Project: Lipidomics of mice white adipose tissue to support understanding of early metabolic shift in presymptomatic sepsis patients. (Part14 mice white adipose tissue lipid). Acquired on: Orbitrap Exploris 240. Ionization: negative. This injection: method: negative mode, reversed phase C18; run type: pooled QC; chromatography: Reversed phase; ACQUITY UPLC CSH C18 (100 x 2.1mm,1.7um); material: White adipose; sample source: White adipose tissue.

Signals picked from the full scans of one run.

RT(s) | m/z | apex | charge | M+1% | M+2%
852 | 1099.273 | 2.0e6 | 1 | 75 | 89
852 | 299.043 | 1.8e6 | - | - | -
852 | 203.087 | 1.7e6 | - | - | -
852 | 1347.323 | 1.6e6 | 1 | 105 | -
852 | 1321.537 | 1.6e6 | 1 | 111 | -
852 | 1321.121 | 1.1e6 | - | - | -
852 | 952.233 | 9.6e5 | 1 | 78 | 49
852 | 671.099 | 8.2e5 | 1 | 57 | 46
852 | 1377.246 | 7.6e5 | 1 | 83 | 54
852 | 678.604 | 6.5e5 | - | - | -
852 | 1040.216 | 6.4e5 | - | - | -
852 | 1335.304 | 6.2e5 | 1 | 80 | -
852 | 1366.214 | 6.0e5 | - | - | -
852 | 1473.123 | 5.9e5 | 1 | 114 | -
852 | 729.177 | 5.7e5 | 1 | 60 | 41
852 | 330.838 | 5.6e5 | - | - | -
852 | 330.589 | 5.3e5 | - | - | -
852 | 803.196 | 5.0e5 | 1 | 67 | 72
852 | 877.214 | 4.5e5 | - | - | -
852 | 206.997 | 3.9e5 | - | - | -
852 | 331.087 | 3.8e5 | - | - | -
852 | 1042.214 | 3.5e5 | - | - | -
852 | 330.338 | 3.5e5 | - | - | -
852 | 331.076 | 3.5e5 | - | - | -
852 | 727.108 | 3.4e5 | - | - | -
852 | 1417.246 | 3.1e5 | - | - | -
853 | 445.085 | 1.7e6 | 1 | 42 | 16
853 | 1429.116 | 1.2e6 | - | - | -
853 | 1324.113 | 1.1e6 | 1 | 91 | 45
853 | 927.678 | 9.9e5 | 1 | 70 | -
853 | 951.234 | 9.5e5 | - | - | -
853 | 1375.249 | 7.1e5 | - | - | -
853 | 1355.306 | 5.0e5 | 1 | 81 | -
853 | 879.214 | 3.6e5 | - | - | -
853 | 1266.142 | 3.5e5 | - | - | -
853 | 1360.185 | 3.4e5 | - | - | -
853 | 594.123 | 3.4e5 | - | - | -
853 | 1295.128 | 3.1e5 | - | - | -
854 | 1337.266 | 1.9e6 | - | - | -
854 | 1129.264 | 1.3e6 | 1 | 105 | 79
